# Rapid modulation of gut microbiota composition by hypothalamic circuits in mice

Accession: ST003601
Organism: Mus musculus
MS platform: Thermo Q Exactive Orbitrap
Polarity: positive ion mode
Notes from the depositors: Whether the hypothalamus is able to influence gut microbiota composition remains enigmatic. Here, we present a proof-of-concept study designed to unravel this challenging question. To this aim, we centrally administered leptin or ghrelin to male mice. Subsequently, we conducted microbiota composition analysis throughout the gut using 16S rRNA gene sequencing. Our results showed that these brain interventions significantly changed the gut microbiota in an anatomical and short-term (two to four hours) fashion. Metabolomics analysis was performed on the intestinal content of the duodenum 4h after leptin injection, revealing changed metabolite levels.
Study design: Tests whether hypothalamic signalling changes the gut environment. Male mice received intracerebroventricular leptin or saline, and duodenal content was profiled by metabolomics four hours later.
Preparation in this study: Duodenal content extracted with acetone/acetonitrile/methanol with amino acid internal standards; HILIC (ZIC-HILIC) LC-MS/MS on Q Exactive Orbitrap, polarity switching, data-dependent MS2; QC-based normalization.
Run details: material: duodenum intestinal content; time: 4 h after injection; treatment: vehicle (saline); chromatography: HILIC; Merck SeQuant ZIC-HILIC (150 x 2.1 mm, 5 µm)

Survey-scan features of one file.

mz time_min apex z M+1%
67.0418 8.61 5.2e5 - -
132.1411 8.61 5.2e5 - -
122.0964 8.61 4.2e5 - -
360.1910 8.61 3.7e5 - -
360.2123 8.61 3.5e5 - -
144.1020 8.61 3.1e5 - -
115.0866 8.61 2.6e5 - -
204.0448 8.61 2.4e5 - -
417.2708 8.61 2.1e5 - -
127.0867 8.61 1.8e5 - -
224.0115 8.61 1.8e5 - -
276.1438 8.66 1.8e6 - -
130.0974 8.66 1.3e6 - -
811.6677 8.66 9.9e5 1 46
182.9850 8.66 7.5e5 - -
147.1146 8.66 6.6e5 - -
785.6521 8.66 4.5e5 - -
533.3253 8.66 4.3e5 - -
148.1243 8.66 3.3e5 - -
87.0440 8.66 3.1e5 - -
155.1179 8.66 2.5e5 - -
445.2656 8.66 2.0e5 - -
444.2812 8.66 2.0e5 - -
126.0661 8.66 1.7e5 - -
374.2283 8.66 1.5e5 - -
403.2546 8.72 9.8e5 1 20
161.0919 8.72 9.6e5 - -
312.1913 8.72 8.7e5 - -
470.2966 8.72 8.2e5 - -
302.1494 8.72 6.7e5 - -
150.0774 8.72 5.8e5 - -
759.6334 8.72 4.5e5 1 43
757.6202 8.72 3.9e5 - -
320.1630 8.72 3.8e5 - -
235.1106 8.72 2.9e5 - -
787.6646 8.72 2.0e5 - -
136.0755 8.72 1.8e5 - -
125.0710 8.72 1.8e5 - -
200.1643 8.72 1.0e5 - -
73.0761 8.72 9.4e4 - -
701.5587 8.77 1.7e6 - -
731.6057 8.77 1.4e6 1 41
345.2127 8.77 6.9e5 - -
318.2018 8.77 6.3e5 - -
231.1701 8.77 5.7e5 - -
300.1914 8.77 5.2e5 - -
132.1379 8.77 3.8e5 - -
184.0645 8.77 3.6e5 - -
320.1705 8.77 1.5e5 - -
148.0968 8.77 1.1e5 - -
675.5427 8.83 1.1e6 - -
208.1001 8.83 1.1e6 - -
130.1087 8.83 6.4e5 - -
359.1032 8.83 4.4e5 - -
719.5686 8.83 4.3e5 - -
403.2007 8.83 3.4e5 - -
415.2546 8.83 3.1e5 - -
442.2650 8.83 2.9e5 - -
158.1174 8.83 1.8e5 - -
168.0766 8.83 1.7e5 - -
878.5338 8.83 1.6e5 - -
107.0603 8.83 6.8e4 - -
146.0601 8.88 1.7e6 - -
120.1018 8.88 1.4e6 - -
144.0808 8.88 8.4e5 - -
184.0723 8.88 6.1e5 - -
118.0651 8.88 5.3e5 - -
246.1332 8.88 4.9e5 - -
160.0971 8.88 2.6e5 - -
391.2001 8.88 2.1e5 - -
560.3072 8.88 2.0e5 - -
170.1176 8.88 1.9e5 - -
112.0757 8.88 1.7e5 - -
474.2921 8.88 1.3e5 - -
106.0523 8.88 1.2e5 - -
204.0867 8.88 1.2e5 - -
192.1017 8.88 1.1e5 - -
118.1223 8.88 9.1e4 - -
480.3445 8.94 1.5e6 1 24
276.1438 8.94 7.8e5 - -
134.1175 8.94 4.5e5 - -
417.2342 8.94 4.5e5 - -
114.0550 8.94 3.2e5 - -
389.2387 8.94 2.8e5 - -
431.2498 8.94 1.0e5 - -
233.1493 8.99 1.5e6 1 10
190.1073 8.99 4.4e5 - -
223.1075 8.99 4.3e5 - -
274.1757 8.99 3.8e5 - -
171.1127 8.99 3.6e5 - -
659.3393 8.99 3.3e5 - -
84.0574 9.05 1.0e6 - -
630.3082 9.05 9.0e5 - -
113.0709 9.05 6.0e5 - -
131.0817 9.05 3.5e5 - -
433.2654 9.05 3.2e5 - -
516.3007 9.05 7.1e4 - -
256.1751 9.05 4.6e4 - -
109.0716 9.05 4.3e4 - -
518.3238 9.10 1.2e6 1 33
83.0809 9.10 3.2e5 - -
512.3072 9.10 1.2e5 - -
384.2322 9.10 9.8e4 - -
432.2795 9.10 7.3e4 - -
83.0711 9.10 4.3e4 - -
158.0678 9.16 1.3e6 - -
482.3239 9.16 1.3e6 - -
155.0686 9.16 1.2e6 - -
151.0580 9.16 9.4e5 - -
267.1336 9.16 4.3e5 - -
250.1283 9.16 4.1e5 - -
219.1339 9.16 3.2e5 - -
145.1335 9.16 2.1e5 - -
486.2910 9.16 1.7e5 - -
143.0814 9.16 1.3e5 - -
140.0817 9.16 1.1e5 - -
97.0396 9.16 5.3e4 - -
121.0990 9.21 1.0e6 - -
84.0574 9.21 7.7e5 - -
187.1076 9.21 5.2e5 - -
130.0610 9.21 1.7e5 - -
232.1176 9.21 1.3e5 - -
502.2867 9.21 1.2e5 - -
120.1064 9.26 1.5e6 1 7
120.1055 9.26 1.2e6 1 9
120.0659 9.26 1.0e6 - -
713.0663 9.26 9.6e5 - -
711.0689 9.26 8.7e5 - -
64.0160 9.26 8.2e5 - -
177.0433 9.26 7.9e5 - -
179.0404 9.26 7.8e5 - -
120.1368 9.26 7.4e5 - -
120.0968 9.26 6.6e5 - -
120.1077 9.26 6.1e5 1 17
161.0919 9.26 4.2e5 - -
717.0605 9.26 3.7e5 - -
120.0956 9.26 3.7e5 - -
120.1103 9.26 3.2e5 - -
120.1090 9.26 2.9e5 - -
181.0375 9.26 2.5e5 - -
144.0655 9.26 2.1e5 - -
164.0541 9.26 6.1e4 - -
60.0811 9.31 5.3e5 - -
198.0971 9.31 5.2e5 - -
352.1865 9.31 1.5e5 - -
184.9330 9.31 8.4e4 - -
444.2810 9.31 6.4e4 - -
202.1185 9.37 1.6e6 1 6
176.1644 9.37 1.4e6 - -
297.1441 9.37 9.0e5 1 14
318.2019 9.37 8.8e5 - -
281.1492 9.37 4.6e5 - -
357.2127 9.37 4.1e5 - -
470.3334 9.37 2.7e5 - -
83.0643 9.37 2.3e5 - -
243.1337 9.37 2.2e5 - -
344.1635 9.37 1.6e5 - -
371.2282 9.37 1.0e5 - -
213.9828 9.37 8.7e4 - -
182.1175 9.37 5.8e4 - -
95.0564 9.37 5.4e4 - -
261.1442 9.42 1.7e6 1 10
271.1397 9.42 1.2e6 - -
114.0914 9.42 9.2e5 1 6
162.0581 9.42 6.0e5 - -
304.1862 9.42 6.0e5 - -
211.0746 9.42 4.0e5 - -
383.2285 9.42 4.0e5 - -
407.2285 9.42 2.1e5 - -
117.1023 9.42 2.1e5 - -
130.1087 9.42 2.0e5 - -
336.1581 9.42 1.8e5 - -
172.9563 9.42 9.8e4 - -
83.0482 9.42 6.7e4 - -
282.1002 9.42 6.3e4 - -
83.0681 9.42 5.2e4 - -
128.0817 9.47 9.1e5 - -
86.0600 9.47 4.8e5 - -
111.0554 9.47 4.7e5 - -
102.0663 9.47 2.5e5 - -
446.2606 9.47 2.2e5 - -
186.1124 9.47 2.1e5 - -
434.2057 9.47 1.4e5 - -
67.0292 9.47 1.2e5 - -
82.0526 9.47 9.9e4 - -
456.2810 9.53 8.9e5 - -
377.1846 9.53 6.2e5 - -
87.0440 9.53 5.9e5 - -
190.1072 9.53 5.3e5 - -
76.0753 9.53 4.5e5 - -
256.0964 9.53 4.4e5 - -
332.1811 9.53 3.6e5 - -
417.2338 9.53 3.0e5 - -
461.2598 9.53 1.8e5 - -
132.1068 9.53 1.7e5 - -
104.1106 9.53 1.6e5 - -
212.0737 9.53 1.5e5 - -
502.4982 9.53 1.2e5 - -
156.1383 9.53 1.0e5 - -
123.0854 9.53 9.8e4 - -
75.0998 9.53 7.9e4 - -
102.1277 9.53 5.7e4 - -
118.1202 9.58 1.5e6 - -
147.0763 9.58 1.5e6 - -
116.0707 9.58 8.9e5 - -
118.0775 9.58 7.6e5 - -
215.1388 9.58 6.7e5 1 15
295.1284 9.58 6.2e5 - -
118.0530 9.58 6.0e5 - -
159.1127 9.58 5.7e5 - -
118.0790 9.58 5.2e5 - -
380.2291 9.58 4.2e5 - -
589.3416 9.58 3.7e5 - -
782.5688 9.58 3.5e5 1 44
286.1757 9.58 3.2e5 - -
129.0659 9.58 3.0e5 - -
462.2349 9.58 2.9e5 - -
423.2596 9.58 2.6e5 - -
533.2717 9.58 2.2e5 - -
416.2497 9.58 2.2e5 - -
401.2389 9.58 2.2e5 - -
330.2019 9.58 2.1e5 - -
456.3172 9.58 2.0e5 - -
125.1066 9.58 1.7e5 - -
447.2228 9.58 1.3e5 - -
543.3134 9.58 1.3e5 - -
322.1428 9.58 1.3e5 - -
83.0661 9.58 1.1e5 - -
224.0116 9.58 9.2e4 - -
105.1041 9.58 8.3e4 - -
810.5990 9.58 7.8e4 - -
96.0574 9.58 7.6e4 - -
212.1491 9.58 7.0e4 - -
166.0655 9.58 5.9e4 - -
73.0842 9.63 1.6e6 - -
387.2233 9.63 1.2e6 1 15
136.0426 9.63 9.7e5 - -
405.2340 9.63 3.5e5 - -
396.2231 9.63 3.2e5 - -
644.3608 9.63 2.7e5 - -
318.1655 9.63 2.0e5 - -
292.1321 9.63 2.0e5 - -
703.3181 9.63 1.6e5 - -
96.0808 9.63 1.5e5 - -
142.0862 9.63 9.2e4 - -
169.0971 9.63 6.6e4 - -
169.1334 9.63 6.3e4 - -
172.1330 9.63 6.0e4 - -
86.0236 9.63 5.9e4 - -
400.3204 9.63 4.6e4 - -
233.1494 9.69 1.1e6 1 11
141.0657 9.69 1.0e6 1 12
118.1216 9.69 5.2e5 - -
139.0865 9.69 1.3e5 - -
167.0815 9.69 7.3e4 - -
472.2764 9.74 8.7e5 - -
182.9850 9.74 8.3e5 - -
359.2284 9.74 7.3e5 - -
399.2710 9.74 6.3e5 - -
336.1580 9.74 4.6e5 - -
272.1601 9.74 3.8e5 - -
361.2077 9.74 3.3e5 - -
458.2605 9.74 3.2e5 - -
247.1285 9.74 3.2e5 - -
110.0202 9.74 2.8e5 - -
242.1494 9.74 2.2e5 - -
376.1861 9.74 2.2e5 - -
141.1023 9.74 2.0e5 - -
415.2659 9.74 1.7e5 - -
486.2908 9.74 1.7e5 - -
294.1808 9.74 1.6e5 - -
460.2762 9.74 1.6e5 - -
173.1285 9.74 1.2e5 - -
180.1017 9.74 1.2e5 - -
306.2787 9.74 1.1e5 - -
490.2869 9.74 1.0e5 - -
83.0661 9.74 1.0e5 - -
338.1705 9.74 9.8e4 - -
217.1182 9.74 8.6e4 - -
492.2460 9.74 7.6e4 - -
97.0760 9.74 5.9e4 - -
208.1190 9.74 5.3e4 - -
122.0268 9.80 1.8e6 - -
280.1289 9.80 1.6e6 - -
221.0953 9.80 1.5e6 1 7
90.0549 9.80 1.4e6 - -
279.1336 9.80 1.3e6 1 15
74.0964 9.80 1.2e6 - -
130.1591 9.80 1.1e6 - -
148.0604 9.80 1.0e6 - -
96.0637 9.80 5.6e5 - -
194.1175 9.80 5.4e5 - -
343.1971 9.80 5.2e5 - -
88.0757 9.80 5.0e5 - -
116.0818 9.80 4.2e5 - -
334.1967 9.80 2.6e5 - -
139.0502 9.80 2.5e5 - -
120.0556 9.80 2.5e5 - -
401.2754 9.80 2.2e5 - -
168.0766 9.80 2.0e5 - -
126.0341 9.80 1.7e5 - -
81.0473 9.80 1.6e5 - -
136.0869 9.80 1.5e5 - -
89.0709 9.80 1.4e5 - -
126.0550 9.80 1.3e5 - -
173.0921 9.80 1.2e5 - -
332.1701 9.80 1.2e5 - -
106.0525 9.80 1.0e5 - -
184.9855 9.80 9.8e4 - -
142.1105 9.80 9.4e4 - -
175.1076 9.80 9.0e4 - -
300.2012 9.80 7.3e4 - -
124.0227 9.80 7.2e4 - -
81.0251 9.80 6.4e4 - -
100.1121 9.80 6.3e4 - -
144.9821 9.85 1.0e6 - -
290.1706 9.85 9.5e5 - -
146.0811 9.85 8.4e5 - -
294.1444 9.85 7.5e5 - -
108.0682 9.85 6.3e5 - -
94.0526 9.85 6.2e5 - -
587.3031 9.85 4.8e5 - -
88.0393 9.85 3.8e5 - -
447.2445 9.85 3.1e5 - -
88.1120 9.85 1.8e5 - -
430.2655 9.85 1.8e5 - -
531.3116 9.85 1.5e5 - -
527.3547 9.85 1.2e5 - -
487.2865 9.85 5.7e4 - -
262.1182 9.90 8.8e5 - -
324.1551 9.90 6.8e5 - -
121.0647 9.90 6.2e5 - -
79.9897 9.90 4.6e5 - -
146.9803 9.90 4.4e5 - -
331.1968 9.90 4.2e5 - -
419.2501 9.90 2.5e5 - -
108.0575 9.90 1.7e5 - -
155.0815 9.90 1.6e5 - -
152.0705 9.96 6.5e5 - -
403.2182 9.96 2.6e5 - -
329.3239 10.01 1.9e5 - -
226.1184 10.01 1.4e5 - -
61.0399 10.06 1.6e6 - -
236.1623 10.06 1.3e6 - -
257.1469 10.06 8.9e5 - -
253.1178 10.06 7.8e5 - -
231.1450 10.06 7.8e5 - -
156.0420 10.06 7.4e5 - -
132.0963 10.06 6.6e5 - -
192.1017 10.06 4.3e5 - -
152.0649 10.06 2.9e5 - -
388.2535 10.06 2.6e5 - -
372.3104 10.06 2.1e5 - -
148.0426 10.11 1.2e6 - -
200.1646 10.11 4.1e5 - -
117.1025 10.11 2.8e5 - -
302.1708 10.11 2.4e5 - -
80.0495 10.11 2.1e5 - -
93.0448 10.11 1.2e5 - -
117.0677 10.16 1.3e6 - -
116.1053 10.16 8.6e5 - -
317.1816 10.16 7.3e5 - -
116.0648 10.16 5.1e5 - -
233.1494 10.16 5.0e5 - -
82.0418 10.16 1.9e5 - -
344.2275 10.16 1.8e5 - -
60.0559 10.22 1.6e6 - -
245.1606 10.22 1.5e6 - -
75.0756 10.22 1.5e6 - -
143.0814 10.22 3.4e5 - -
320.1812 10.22 3.2e5 - -
161.0919 10.22 2.1e5 - -
517.2986 10.22 1.4e5 - -
115.0867 10.27 7.5e5 - -
246.1444 10.27 4.9e5 - -
117.0678 10.27 4.3e5 - -
132.0650 10.27 4.1e5 - -
387.2234 10.27 2.8e5 - -
120.0556 10.27 2.4e5 - -
126.0340 10.27 1.8e5 - -
111.0554 10.27 1.3e5 - -
106.0511 10.27 1.2e5 - -
145.1335 10.27 1.1e5 - -
141.0658 10.32 1.7e6 - -
468.3176 10.32 1.4e6 - -
165.0770 10.32 1.4e6 - -
128.0705 10.32 1.2e6 - -
62.0603 10.32 8.3e5 - -
79.0291 10.32 6.8e5 - -
116.1069 10.32 5.9e5 - -
247.1285 10.32 3.4e5 - -
334.1392 10.32 3.3e5 - -
66.0340 10.32 3.1e5 - -
387.2597 10.32 3.0e5 - -
127.0864 10.32 2.9e5 - -
515.2817 10.32 2.7e5 - -
105.0677 10.32 2.6e5 - -
171.1492 10.32 2.4e5 - -
318.1655 10.32 2.2e5 - -
142.1227 10.32 1.9e5 - -
